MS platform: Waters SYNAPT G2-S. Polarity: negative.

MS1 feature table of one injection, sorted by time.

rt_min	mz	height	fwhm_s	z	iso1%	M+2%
7.09	1042.8133	4.7e2	6	-	-	-
7.09	838.0655	4.3e2	9	-	-	-
7.09	244.8865	2.0e2	8	-	-	-
7.09	159.8940	1.9e2	8	-	-	-
7.12	1035.1633	6.8e2	5	-	-	-
7.12	448.0024	1.4e2	7	-	-	-
7.13	459.2370	6.6e2	4	-	-	-
7.13	501.2681	6.6e2	5	-	-	-
7.13	391.1087	4.0e2	4	-	-	-
7.13	296.6139	2.4e2	6	-	-	-
7.15	1034.4879	7.5e2	5	1	68	-
7.15	560.1538	4.8e2	3	-	-	-
7.15	1041.8173	4.1e2	7	-	-	-
7.15	1049.4771	4.0e2	7	-	-	-
7.15	890.0750	3.6e2	5	-	-	-
7.16	517.0810	4.5e2	9	-	-	-
7.16	240.0833	3.4e2	4	-	-	-
7.16	873.4207	2.1e2	5	-	-	-
7.16	275.0582	2.0e2	3	-	-	-
7.17	1035.8249	5.2e2	7	-	-	-
7.17	497.0687	4.0e2	7	-	-	-
7.17	178.9776	3.8e2	8	-	-	-
7.17	175.9590	2.4e2	7	-	-	-
7.17	1039.5500	2.2e2	3	-	-	-
7.17	642.3776	2.1e2	4	-	-	-
7.18	1032.0693	3.1e2	7	-	-	-
7.18	884.0679	2.4e2	7	-	-	-
7.18	342.0990	2.2e2	8	-	-	-
7.18	192.9287	1.8e2	11	-	-	-
7.19	429.0812	6.8e2	5	-	-	-
7.19	700.3597	6.4e2	2	-	-	-
7.19	757.3750	4.9e2	4	-	-	-
7.19	430.0846	3.6e2	4	-	-	-
7.19	253.0492	2.4e2	6	-	-	-
7.19	664.2845	2.4e2	2	-	-	-
7.19	928.0307	2.1e2	11	-	-	-
7.20	829.1077	6.5e2	1	-	-	-
7.20	607.2331	5.9e2	2	-	-	-
7.20	493.1937	4.9e2	4	-	-	-
7.20	657.3173	4.6e2	3	-	-	-
7.20	271.0695	3.6e2	6	-	-	-
7.20	446.9041	3.4e2	12	-	-	-
7.20	513.1278	2.5e2	4	-	-	-
7.20	1044.0499	2.2e2	4	2	148	-
7.20	317.1240	1.9e2	15	-	-	-
7.20	859.0378	1.9e2	3	-	-	-
7.20	228.8910	1.6e2	2	-	-	-
7.20	1032.0008	4.1e2	4	-	-	-
7.20	444.2440	2.9e2	5	-	-	-
7.20	238.9314	2.6e2	19	-	-	-
7.20	1032.5045	2.0e2	2	-	-	-
7.21	1035.1548	6.9e2	15	-	-	-
7.21	540.1657	6.4e2	4	-	-	-
7.21	146.9622	3.8e2	4	-	-	-
7.21	195.9122	3.3e2	4	-	-	-
7.21	132.0826	3.3e2	4	-	-	-
7.21	1056.8080	3.2e2	5	-	-	-
7.21	458.1104	2.4e2	5	-	-	-
7.21	396.8902	2.3e2	6	-	-	-
7.21	566.2401	1.8e2	4	-	-	-
7.21	162.8931	1.8e2	9	-	-	-
7.21	1042.4867	7.2e2	4	-	-	-
7.21	1049.8073	5.2e2	4	-	-	-
7.21	534.8375	3.5e2	6	-	-	-
7.21	426.1735	3.0e2	6	-	-	-
7.21	203.0832	2.9e2	3	-	-	-
7.21	144.9595	2.2e2	10	-	-	-
7.21	255.0490	2.1e2	7	-	-	-
7.22	252.1242	6.0e2	5	-	-	-
7.22	910.4262	3.1e2	3	-	-	-
7.22	890.0799	2.2e2	6	-	-	-
7.22	462.1507	1.8e2	4	-	-	-
7.23	950.4677	6.6e2	3	1	50	-
7.23	216.1248	4.7e2	2	-	-	-
7.23	787.1518	4.0e2	18	-	-	-
7.23	256.9544	3.2e2	3	-	-	-
7.23	541.1700	2.4e2	4	-	-	-
7.23	958.4056	1.9e2	4	-	-	-
7.23	212.1290	1.4e2	2	-	-	-
7.24	1040.5393	4.3e2	6	1	88	-
7.24	1062.5158	3.2e2	6	-	-	-
7.24	603.2964	3.2e2	4	-	-	-
7.24	599.2831	1.5e2	3	-	-	-
7.25	572.1620	4.6e2	5	-	-	-
7.25	184.9501	2.3e2	7	-	-	-
7.25	131.0903	2.1e2	4	-	-	-
7.26	808.1446	3.6e2	4	-	-	-
7.26	632.3124	3.5e2	3	-	-	-
7.26	358.8742	2.8e2	11	-	-	-
7.26	320.8838	4.4e2	4	-	-	-
7.26	599.3168	3.0e2	18	-	-	-
7.26	538.2861	2.8e2	7	-	-	-
7.26	332.1074	2.8e2	3	-	-	-
7.26	757.3594	2.4e2	3	-	-	-
7.26	444.0480	2.4e2	3	-	-	-
7.26	274.0690	2.3e2	6	-	-	-
7.26	163.0339	2.0e2	2	-	-	-
7.27	570.3228	2.6e2	2	-	-	-
7.27	230.0565	1.7e2	4	-	-	-
7.28	426.0203	6.0e2	9	-	-	-
7.28	909.9358	4.3e2	11	-	-	-
7.28	277.1540	2.6e2	3	-	-	-
7.28	351.2178	2.6e2	2	-	-	-
7.28	829.8895	2.4e2	2	-	-	-
7.28	241.0706	1.8e2	3	-	-	-
7.28	397.0766	1.7e2	2	-	-	-
7.28	549.2918	6.6e2	4	1	42	-
7.28	964.0814	6.1e2	6	-	-	-
7.28	781.3157	5.0e2	2	-	-	-
7.28	302.0546	4.2e2	4	-	-	-
7.28	164.9278	3.8e2	14	-	-	-
7.28	332.1131	3.3e2	3	-	-	-
7.28	255.0258	3.2e2	3	-	-	-
7.28	797.4213	3.0e2	2	2	130	-
7.28	324.8630	2.9e2	5	-	-	-
7.28	838.3922	2.6e2	1	-	-	-
7.28	193.0483	2.4e2	3	-	-	-
7.28	1062.5281	2.3e2	2	-	-	-
7.28	292.9868	1.9e2	9	-	-	-
7.28	281.1392	1.7e2	3	-	-	-
7.28	272.0218	4.7e2	5	-	-	-
7.28	257.0418	4.5e2	5	-	-	-
7.28	323.0132	4.0e2	6	-	-	-
7.28	429.2347	3.3e2	3	-	-	-
7.28	455.0951	3.0e2	3	-	-	-
7.28	331.1000	2.8e2	2	-	-	-
7.28	999.5736	2.0e2	2	-	-	-
7.28	425.2159	1.7e2	2	-	-	-
7.29	830.4581	5.4e2	3	-	-	-
7.29	376.0584	2.7e2	2	-	-	-
7.29	367.1833	6.5e2	6	-	-	-
7.29	257.0444	3.6e2	3	-	-	-
7.29	427.2324	3.1e2	6	-	-	-
7.29	241.0886	2.4e2	2	-	-	-
7.29	657.8063	1.5e2	2	-	-	-
7.30	808.1318	5.3e2	8	-	-	-
7.30	244.0641	4.9e2	5	-	-	-
7.30	356.0793	3.7e2	2	-	-	-
7.30	102.9568	3.0e2	6	-	-	-
7.30	571.3082	2.8e2	3	-	-	-
7.30	184.0978	2.8e2	2	-	-	-
7.30	144.9594	2.4e2	6	-	-	-
7.30	324.9227	2.4e2	4	-	-	-
7.30	837.3960	2.4e2	2	-	-	-
7.31	930.3718	5.0e2	2	-	-	-
7.31	248.9096	2.2e2	6	-	-	-
7.31	921.4219	2.1e2	6	-	-	-
7.31	822.1051	2.0e2	3	-	-	-
7.31	702.3640	1.7e2	5	-	-	-
7.31	903.3386	1.5e2	4	-	-	-
7.31	784.4884	4.5e2	2	-	-	-
7.31	304.9131	3.9e2	14	-	-	-
7.31	392.5765	3.3e2	5	-	-	-
7.31	396.8882	2.9e2	5	-	-	-
7.31	162.8926	2.6e2	13	-	-	-
7.31	256.0508	1.8e2	2	-	-	-
7.31	783.3359	1.8e2	3	-	-	-
7.31	918.8794	5.2e2	3	2	106	-
7.31	466.8539	4.8e2	6	-	-	-
7.31	1020.5422	3.8e2	5	1	91	-
7.31	490.1324	3.1e2	5	-	-	-
7.31	328.2230	3.0e2	2	-	-	-
7.31	447.1535	2.9e2	4	-	-	-
7.31	154.9475	2.3e2	10	-	-	-
7.31	615.7250	1.8e2	2	-	-	-
7.32	310.9302	5.9e2	13	-	-	-
7.32	616.2245	5.2e2	4	-	-	-
7.32	289.8851	3.8e2	5	-	-	-
7.35	808.1349	4.6e2	9	-	-	-
7.35	725.3854	3.8e2	4	-	-	-
7.35	462.0668	3.0e2	5	-	-	-
7.35	240.8703	2.6e2	8	-	-	-
7.35	1032.0714	1.8e2	5	-	-	-
7.35	713.1660	1.5e2	5	-	-	-
7.37	909.9247	4.1e2	5	-	-	-
7.37	186.9390	3.2e2	6	-	-	-
7.37	1111.0057	2.8e2	2	2	211	-
7.37	96.9698	1.6e2	4	-	-	-
7.37	291.8825	1.5e2	3	-	-	-
7.37	192.0663	6.2e2	7	-	-	-
7.37	624.3693	5.9e2	8	-	-	-
7.37	452.9215	4.9e2	6	-	-	-
7.37	196.9206	3.6e2	25	-	-	-
7.37	772.3673	3.1e2	5	-	-	-
7.37	860.0456	2.8e2	8	-	-	-
7.37	514.8940	2.3e2	4	-	-	-
7.37	1122.4962	2.1e2	4	-	-	-
7.38	272.8817	4.6e2	7	-	-	-
7.38	604.2654	3.2e2	6	-	-	-
7.38	712.3455	3.1e2	2	-	-	-
7.38	184.9513	2.6e2	2	-	-	-
7.38	786.3958	4.9e2	5	-	-	-
7.38	807.3355	4.6e2	5	-	-	-
7.38	206.0821	4.5e2	12	-	-	-
7.38	446.9033	2.9e2	10	-	-	-
7.38	260.0540	2.7e2	6	-	-	-
7.38	875.1199	2.2e2	16	-	-	-
7.39	528.0515	5.0e2	6	-	-	-
7.39	536.2804	3.6e2	7	-	-	-
7.39	238.9312	3.2e2	7	-	-	-
